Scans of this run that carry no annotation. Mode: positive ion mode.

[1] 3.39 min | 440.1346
{"peak_list": [[123.0819,20],[151.0396,25],[165.0892,22],[195.0279,20],[205.0491,22],[209.0769,22],[217.0484,27],[243.0400,40],[247.0836,32],[259.0614,231],[260.0613,46],[275.0691,343],[290.1032,345],[291.1041,40],[292.0984,23],[293.0783,999],[294.0803,75],[299.0564,86],[311.0286,51],[319.0536,25],[326.0681,35],[329.0417,256],[334.0584,32],[349.0901,21],[411.0831,80],[425.1005,368],[426.1104,33],[440.1354,202]]}

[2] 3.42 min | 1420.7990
{"peak_list": [[259.0612,999],[260.0645,157],[261.0665,21],[517.1141,102],[518.1165,33]]}

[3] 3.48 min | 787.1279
{"peak_list": [[217.0498,48],[259.0617,177],[260.0641,30],[417.0661,31],[427.0481,62],[445.0561,424],[446.0607,85],[447.0607,21],[459.0716,54],[463.0646,51],[469.0591,76],[472.0425,23],[487.0664,999],[488.0709,230],[489.0721,43],[505.0779,42],[529.0773,959],[530.0797,221],[531.0835,57]]}

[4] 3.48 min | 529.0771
{"peak_list": [[399.0499,53],[417.0617,267],[418.0659,83],[419.0728,29],[427.0457,536],[428.0493,163],[429.0515,28],[430.0348,30],[431.0755,36],[445.0559,999],[446.0601,270],[447.0626,64],[459.0705,81],[460.0751,28],[463.0663,77],[464.0707,24],[469.0553,92],[470.0595,31],[472.0445,76],[473.0464,24],[487.0670,443],[488.0704,146],[529.0770,90]]}

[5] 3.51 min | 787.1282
{"peak_list": [[195.1046,24],[197.0784,22],[209.0814,23],[217.0531,52],[224.0552,26],[237.1130,25],[255.1215,23],[259.0620,205],[260.0653,63],[281.1370,26],[388.0486,63],[389.0508,23],[390.1963,33],[399.2021,24],[413.1854,24],[417.0579,45],[418.0676,28],[427.0462,70],[427.1028,24],[428.0440,24],[441.1965,33],[445.0547,461],[446.0590,106],[447.0612,33],[459.0699,51],[463.0675,63],[469.0577,108],[470.0422,29],[485.0992,32],[487.0680,914],[488.0714,245],[489.0724,38],[505.0789,81],[529.0776,999],[530.0802,238],[531.0811,74]]}

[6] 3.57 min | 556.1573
{"peak_list": [[237.1108,50],[294.0380,53],[347.0665,180],[348.0740,52],[349.0836,78],[359.0637,64],[361.0825,481],[362.0869,75],[374.1139,54],[375.0647,164],[376.0652,48],[379.0941,80],[391.0928,116],[393.1084,573],[394.1139,160],[395.0886,64],[402.1056,148],[405.0998,57],[406.0835,64],[407.0884,400],[408.0908,81],[409.1096,110],[419.0920,93],[434.1350,999],[435.1387,237],[439.1156,429],[440.1169,92],[451.1166,160],[452.1175,54],[492.1355,60],[494.1564,706],[495.1624,190],[496.1603,53],[538.1482,150],[541.1141,700],[542.1135,131]]}

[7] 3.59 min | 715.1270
{"peak_list": [[309.0381,431],[310.0435,140],[311.0474,20],[337.0331,999],[338.0363,171],[339.0388,27],[369.0593,101],[371.0747,134],[372.0788,21]]}

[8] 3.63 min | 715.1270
{"peak_list": [[123.0421,23],[237.1163,26],[273.0760,45],[309.0377,322],[310.0449,100],[311.0494,45],[317.0656,36],[337.0324,712],[338.0367,113],[367.1719,35],[367.2113,34],[369.0588,90],[369.1561,28],[369.1892,32],[371.0748,999],[372.0791,140],[457.1151,45]]}

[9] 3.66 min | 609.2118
{"peak_list": [[86.0597,49],[115.0865,42],[147.0601,72],[151.0389,218],[184.0968,85],[213.0216,59],[226.0526,54],[227.1408,35],[252.0333,999],[253.0361,104],[254.0320,32],[273.0756,70],[278.0127,78],[280.0623,32],[297.0926,81],[303.0334,79],[305.0594,40],[306.0449,37],[323.0709,546],[324.0752,79],[325.0703,34],[329.1192,244],[330.1210,34],[331.0278,90],[358.0756,50],[363.0564,63],[376.0852,91],[429.1104,76],[441.1681,33],[447.1244,193],[448.1263,35],[457.1027,41],[479.1496,470],[480.1539,136],[591.2011,230],[592.2071,83]]}

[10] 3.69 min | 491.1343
{"peak_list": [[309.0750,37],[310.0837,62],[323.0927,29],[325.1078,34],[333.0769,38],[334.0839,486],[335.0882,100],[336.0905,21],[337.0714,125],[338.0759,38],[351.0873,84],[352.0952,999],[353.0983,211],[354.1022,36],[403.1160,21],[421.1305,32],[427.1168,23],[445.1284,197],[446.1310,62],[449.1252,23],[463.1377,71],[464.1406,27],[473.1213,28],[476.1113,43],[491.1350,278]]}

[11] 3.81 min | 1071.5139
{"peak_list": [[85.0279,37],[129.0562,69],[130.0596,24],[147.0648,167],[151.0383,28],[163.0607,46],[209.0453,999],[210.0497,157],[253.1969,241],[271.2048,73],[272.2094,40],[287.0923,117],[288.0975,25],[299.0555,147],[300.0590,30],[301.0711,50],[331.0836,158],[332.0855,30],[333.0998,63],[395.2938,62],[413.3059,61],[431.3184,35],[433.2588,24],[575.3621,57],[579.3167,109],[580.3209,46],[593.3780,40],[663.3715,61],[664.3790,21],[721.4168,344],[722.4190,155],[723.4414,40],[724.4268,30],[739.4272,401],[740.4307,173],[741.4243,52]]}

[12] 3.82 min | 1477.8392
{"peak_list": [[75.0486,40],[129.0546,139],[147.0657,116],[163.0636,46],[197.0789,53],[209.0512,40],[253.1985,72],[271.2061,139],[395.2950,81],[411.1094,193],[412.1148,66],[414.3091,65],[433.0901,38],[441.1256,41],[579.3124,135],[580.3118,65],[593.3763,56],[663.3751,48],[721.4201,436],[722.4205,244],[723.4193,83],[737.4149,49],[739.4277,999],[740.4287,400],[741.4260,58]]}

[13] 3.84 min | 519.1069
{"peak_list": [[112.0401,24],[123.0820,22],[130.0497,31],[187.0695,20],[219.0657,65],[227.0716,70],[255.0651,109],[270.0214,23],[270.0898,498],[271.0935,93],[272.0938,22],[298.0183,102],[301.0175,999],[302.0182,166],[303.0179,32],[315.0323,267],[316.0366,54],[326.0474,20],[333.0410,21],[342.0431,249],[343.0476,58],[367.0454,31],[384.0526,67],[385.0591,30],[388.0543,24],[399.0654,67],[400.0654,24],[427.0592,116],[428.0582,33],[445.0688,634],[446.0746,155],[447.0690,52],[501.1572,36]]}

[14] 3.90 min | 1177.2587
{"peak_list": [[151.0400,718],[209.0440,75],[391.0464,75],[403.1356,50],[407.0719,93],[409.0947,42],[423.0709,108],[425.1223,38],[433.0586,153],[434.0639,101],[465.0824,795],[466.0837,280],[467.0974,53],[493.0719,48],[497.0851,40],[503.1008,62],[504.1001,65],[539.0949,66],[542.1381,59],[557.1094,999],[558.1092,330],[559.1174,45],[574.1764,69],[589.1330,550],[590.1373,102],[591.1385,75],[612.1179,37],[799.2343,38]]}

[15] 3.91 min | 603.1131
{"peak_list": [[123.0418,114],[151.0387,196],[195.0994,73],[209.0442,362],[209.0797,104],[219.0309,180],[225.1034,74],[231.0296,457],[251.1258,74],[271.0585,181],[283.0583,164],[296.0205,83],[309.0394,325],[323.0562,73],[325.0719,86],[325.1632,78],[333.0403,129],[351.0523,283],[379.0457,999],[380.0485,318],[393.0619,244],[394.0663,84],[405.0999,170],[407.0794,76],[421.0536,412],[422.0595,103],[431.0759,402],[432.0821,84],[449.0811,163],[455.0817,156],[469.1007,74],[481.1185,88],[487.0734,94],[487.0980,144],[511.1085,74],[561.1025,82]]}

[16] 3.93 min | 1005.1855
{"peak_list": [[97.0627,47],[143.0690,39],[183.0637,41],[209.0449,36],[237.1120,52],[365.1598,38],[388.0511,67],[390.0577,35],[392.0634,39],[425.1625,132],[443.1723,82],[460.0777,46],[461.0851,77],[462.0899,73],[473.1044,45],[486.0836,40],[487.0758,76],[501.2072,42],[503.0966,999],[504.1003,275],[505.1090,90],[513.2622,38],[515.2375,40],[529.0775,54],[529.1505,43],[557.1124,35],[561.1010,172],[562.1159,46],[622.0378,36],[701.1439,50]]}

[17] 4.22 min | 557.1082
{"peak_list": [[415.0815,33],[441.0594,68],[442.0618,22],[455.0770,57],[483.0709,781],[484.0743,199],[485.0775,55],[497.0845,31],[525.0818,999],[526.0852,314],[527.0882,62],[557.1080,152]]}

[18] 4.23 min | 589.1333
{"peak_list": [[97.0646,61],[123.0414,116],[123.0782,131],[127.0366,67],[137.0566,158],[151.0396,144],[179.0683,64],[181.0834,114],[183.0642,64],[195.0980,79],[197.0751,131],[209.0418,62],[217.0514,74],[237.1097,96],[255.1240,88],[269.1897,166],[271.1153,92],[287.0957,73],[297.1350,68],[301.0710,60],[329.1559,96],[419.0711,60],[423.0723,599],[424.0733,176],[424.1256,59],[433.0557,87],[434.0628,92],[465.0803,999],[466.0903,321],[469.0526,60],[475.0714,80],[495.1108,369],[496.1172,168],[558.1334,70],[586.2582,85],[587.3046,88]]}

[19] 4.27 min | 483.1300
{"peak_list": [[121.0646,83],[123.0429,153],[135.0796,60],[153.0912,62],[165.0529,75],[177.0543,314],[181.0849,136],[193.0836,59],[209.0452,999],[210.0493,100],[219.0305,74],[223.0945,84],[239.1250,66],[253.1075,61],[269.0776,97],[272.0667,96],[273.0757,77],[287.0908,148],[299.0578,169],[325.0695,295],[363.0845,100],[364.0938,73],[371.0771,69],[377.0660,143],[379.1167,91],[391.0794,158],[392.0893,326],[393.0926,81],[406.1024,133],[407.1162,329],[408.1167,119],[409.0967,152],[439.1383,173],[451.1045,314],[452.1000,99],[481.2708,80]]}

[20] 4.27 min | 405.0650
{"peak_list": [[91.0564,21],[119.0863,27],[123.0822,34],[137.0974,21],[139.0379,26],[179.0704,35],[193.0849,20],[242.0537,24],[245.0306,32],[255.0620,20],[266.0632,28],[267.0677,21],[268.0702,26],[273.0163,38],[286.0333,25],[296.0699,22],[299.0333,60],[300.0092,70],[301.0192,256],[301.0597,39],[302.0213,42],[314.0271,52],[317.0123,93],[319.0080,31],[327.0316,999],[328.0367,225],[329.0479,579],[330.0518,153],[331.0494,36],[345.0454,41],[373.0390,137],[374.0440,30],[403.2646,46]]}

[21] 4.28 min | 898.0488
{"peak_list": [[123.0431,40],[199.1511,54],[270.1830,45],[284.1388,37],[284.1955,112],[325.0702,53],[353.0604,43],[355.2301,110],[369.1948,123],[369.2513,371],[370.2512,49],[383.2065,43],[383.2680,72],[412.2572,236],[413.2623,39],[426.2702,545],[427.2741,137],[482.2985,115],[483.3258,51],[493.1117,41],[497.3086,254],[498.3115,95],[511.2686,35],[511.3263,999],[512.3278,305],[513.3317,62],[578.3824,36],[581.3665,164],[582.3674,44],[633.4315,47],[652.3425,74],[666.4208,160],[667.4178,117],[765.4836,151],[766.4926,78],[879.5189,62]]}

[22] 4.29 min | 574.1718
{"peak_list": [[107.0488,88],[123.0414,51],[123.0813,28],[179.0691,23],[181.0871,33],[192.0661,314],[195.0988,31],[197.0782,27],[204.0650,39],[206.0803,22],[217.0504,207],[218.0548,27],[218.0807,37],[230.0846,27],[267.1186,21],[285.0779,27],[295.1007,41],[297.0764,53],[311.1504,28],[323.0544,158],[323.0913,295],[324.0643,35],[324.0938,64],[329.1610,27],[349.0742,28],[351.0856,187],[352.0914,62],[365.0986,36],[366.1035,22],[469.0961,71],[470.0952,31],[514.1544,66],[542.1451,999],[543.1487,340],[544.1481,64],[574.1732,27]]}

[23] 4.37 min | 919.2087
{"peak_list": [[151.0399,415],[249.0402,124],[259.0254,154],[277.0346,124],[285.0053,57],[313.0699,66],[323.0600,61],[341.0662,582],[342.0706,190],[365.0663,61],[367.0450,342],[381.0610,62],[391.0457,392],[423.0750,143],[489.1212,65],[515.0994,349],[516.1013,73],[547.1234,99],[581.0703,52],[687.1183,65],[705.1204,189],[706.1273,111],[713.0894,55],[731.0996,396],[732.1038,194],[733.1179,58],[737.1453,90],[763.1295,999],[764.1332,405],[765.1361,103],[795.1581,112],[837.1362,69],[855.1607,170],[856.1611,95],[887.1808,204],[888.1846,101]]}

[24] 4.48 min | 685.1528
{"peak_list": [[99.0452,46],[115.0739,44],[123.0416,143],[137.0571,51],[179.1079,37],[181.0809,61],[191.0711,37],[195.1003,116],[223.0993,76],[237.1096,61],[239.0892,43],[253.1033,38],[253.1450,67],[255.1205,75],[283.1187,55],[294.0522,84],[299.0608,91],[307.1538,43],[323.1452,76],[325.0673,481],[325.1196,44],[325.1598,44],[326.0715,77],[327.1442,36],[329.1544,41],[353.0669,72],[355.0801,999],[356.0846,186],[357.0582,83],[357.0869,51],[367.1762,57],[371.0747,221],[372.0775,49],[385.0923,109],[398.2385,51],[685.1435,61]]}

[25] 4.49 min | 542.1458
{"peak_list": [[97.0666,71],[107.0507,85],[113.0584,70],[123.0417,202],[123.0797,96],[151.0739,242],[179.0737,73],[179.1080,132],[192.0663,334],[193.0854,108],[193.1244,65],[195.1021,134],[209.0786,187],[217.0501,244],[223.0976,113],[225.1113,96],[230.0822,94],[235.1306,66],[237.1102,76],[251.1272,78],[255.1210,88],[267.1198,112],[295.0990,95],[295.1557,105],[311.1405,70],[313.1654,70],[323.0577,361],[323.0928,540],[324.0953,202],[325.1561,76],[351.0881,420],[352.0922,93],[366.0976,73],[448.1454,68],[514.1523,150],[542.1448,999]]}

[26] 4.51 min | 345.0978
{"peak_list": [[97.0687,70],[109.0660,91],[109.1009,154],[123.0430,154],[123.0826,79],[143.0723,63],[147.0789,64],[161.0962,60],[163.1165,58],[175.1103,57],[228.0420,68],[228.0797,58],[241.0519,118],[242.0619,58],[243.0643,277],[255.1214,58],[256.0800,87],[257.0460,56],[257.0775,113],[258.0852,125],[265.1823,56],[270.0525,88],[270.0881,81],[271.0591,512],[272.0605,81],[273.0356,59],[285.0786,205],[286.0848,999],[287.0875,171],[288.0609,86],[298.0514,212],[299.0529,64],[301.0801,56],[301.1096,322],[313.0711,573],[314.0763,61]]}

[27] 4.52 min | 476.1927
{"peak_list": [[81.0698,23],[97.0639,24],[109.0643,40],[122.0359,21],[123.0441,36],[123.0824,33],[124.0761,46],[137.0959,32],[151.0382,53],[152.0669,26],[153.0774,41],[165.0499,21],[177.0880,28],[179.0695,32],[185.0991,23],[197.0687,26],[207.1010,46],[209.0818,21],[218.0457,999],[219.0492,91],[220.0575,48],[234.1163,28],[246.0397,22],[247.0463,24],[255.1239,25],[260.0916,90],[266.1378,72],[284.0578,54],[288.0869,23],[292.1209,38],[302.1043,135],[320.1219,22],[384.1481,125],[385.1532,32],[412.1404,27],[445.1695,21]]}

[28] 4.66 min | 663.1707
{"peak_list": [[151.0397,49],[209.0452,999],[210.0486,107],[256.0721,31],[271.0609,75],[272.0687,329],[273.0728,56],[287.0922,499],[288.0956,110],[299.0556,487],[300.0593,75],[301.0659,47],[331.0816,66],[577.1427,32]]}

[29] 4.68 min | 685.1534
{"peak_list": [[181.0858,32],[209.0805,20],[294.0509,138],[295.0527,31],[321.0396,31],[325.0694,999],[326.0724,210],[327.0742,44],[353.0646,291],[354.0706,51],[355.0789,84],[371.0746,29],[683.1449,26]]}

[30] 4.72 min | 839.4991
{"peak_list": [[152.0715,20],[153.0793,28],[423.1198,57],[518.2969,6],[632.3768,6],[811.5073,9],[839.4999,999]]}

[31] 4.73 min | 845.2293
{"peak_list": [[124.0758,29],[152.0712,306],[153.0787,481],[154.0827,48],[270.0404,51],[423.1201,999],[424.1234,250],[425.1256,43],[841.5074,27]]}

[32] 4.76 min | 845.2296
{"peak_list": [[124.0756,62],[137.0572,22],[152.0717,393],[153.0790,511],[154.0827,77],[270.0402,64],[271.0437,21],[423.1197,999],[424.1239,262],[425.1219,42]]}

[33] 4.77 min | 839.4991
{"peak_list": [[95.0479,45],[97.0680,61],[101.0600,47],[123.0418,126],[123.0812,54],[125.0950,95],[137.0583,87],[138.0668,45],[151.0720,47],[152.0724,65],[153.0759,58],[179.0662,54],[181.0855,58],[181.1180,50],[183.0658,89],[183.1055,56],[193.0844,67],[237.1144,50],[251.1261,56],[253.1104,48],[255.1215,57],[267.1191,56],[271.0586,45],[297.1277,55],[351.1782,55],[363.1846,54],[367.2125,87],[415.1891,58],[423.1176,110],[437.2855,45],[439.1954,61],[459.2197,74],[507.1205,47],[837.4095,55],[837.4559,77],[839.4957,999]]}

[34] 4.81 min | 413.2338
{"peak_list": [[97.0648,22],[107.0854,23],[109.1027,23],[119.0863,58],[121.1008,43],[133.1018,38],[135.0783,26],[135.1177,35],[137.0620,30],[147.1178,26],[151.0383,21],[157.1007,32],[159.1186,39],[163.0399,999],[164.0427,120],[164.0697,20],[165.0542,42],[191.0727,23],[191.1796,65],[209.0790,30],[217.0522,28],[217.0837,30],[253.1979,115],[271.2066,61],[285.0784,28],[325.1620,22],[353.2111,99],[354.2172,24],[396.2282,68],[397.2265,23],[413.2342,108]]}

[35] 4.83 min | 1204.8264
{"peak_list": [[123.0828,90],[546.3510,65],[564.3659,64],[631.4164,145],[632.4135,70],[649.4148,186],[650.3990,61],[650.4413,82],[762.5057,105],[763.5038,76],[875.5654,46],[876.5759,44],[960.6346,66],[1204.8254,999]]}

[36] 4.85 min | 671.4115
{"peak_list": [[101.0709,158],[123.0425,286],[137.0578,166],[181.0853,158],[185.1281,125],[213.1234,548],[227.1401,268],[228.1368,230],[241.1567,999],[242.1542,211],[253.1025,138],[258.1845,140],[311.1429,140],[312.1933,839],[313.1912,144],[327.2038,359],[341.1809,183],[341.2195,156],[355.1986,525],[356.2041,192],[369.2154,697],[370.2167,203],[411.2616,787],[412.2651,229],[440.2541,144],[468.2837,272],[469.2867,141],[482.2978,453],[483.3024,129],[539.3190,538],[553.3285,164],[567.3514,407],[568.3525,165],[624.3672,371],[625.3773,231],[638.3852,131]]}

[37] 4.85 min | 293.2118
{"peak_list": [[97.0678,81],[107.0855,78],[121.0658,165],[123.0803,183],[137.0968,55],[145.1023,74],[149.0955,60],[163.0698,61],[165.1247,80],[171.1187,54],[177.1265,62],[179.1055,59],[221.1528,53],[233.0757,60],[235.1332,101],[237.1143,90],[237.1492,67],[291.1611,55],[293.2145,999]]}

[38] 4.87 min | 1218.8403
{"peak_list": [[169.0887,15],[174.1628,33],[194.1573,17],[222.1471,52],[259.2151,52],[297.1308,20],[344.2699,28],[435.1573,20],[435.2911,53],[519.2827,15],[546.3616,26],[547.3544,18],[564.3665,30],[565.3612,24],[577.3571,18],[627.2638,20],[631.4065,146],[632.4106,67],[649.4252,135],[650.4142,48],[762.5028,102],[763.5013,50],[764.4923,18],[875.5883,69],[876.5888,39],[960.6380,48],[961.6427,37],[1046.6973,23],[1218.8419,999]]}

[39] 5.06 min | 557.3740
{"peak_list": [[417.2164,18],[555.3611,6],[557.3743,999]]}

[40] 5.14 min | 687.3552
{"peak_list": [[81.0346,13],[99.0792,18],[121.0635,15],[123.0413,51],[137.0586,17],[164.0811,19],[177.0869,14],[183.0635,20],[195.1003,21],[197.0773,32],[209.0802,22],[211.0915,13],[222.1189,13],[237.1104,24],[239.0872,18],[255.1225,31],[283.1163,22],[301.1183,17],[309.1346,13],[311.1423,29],[329.1577,21],[367.1730,14],[381.1843,22],[393.2635,13],[399.1989,39],[400.2100,16],[427.1596,13],[427.2301,116],[428.2381,28],[535.0668,14],[543.2430,38],[571.2718,39],[654.0666,14],[685.0978,169],[685.3798,20],[687.3572,999]]}

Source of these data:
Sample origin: Thielavia terricola
Mass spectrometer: impact HD
Preparation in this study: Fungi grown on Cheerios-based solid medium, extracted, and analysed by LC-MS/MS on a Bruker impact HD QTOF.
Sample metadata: medium: Cheerios-based medium; material: fungal culture extract
Study: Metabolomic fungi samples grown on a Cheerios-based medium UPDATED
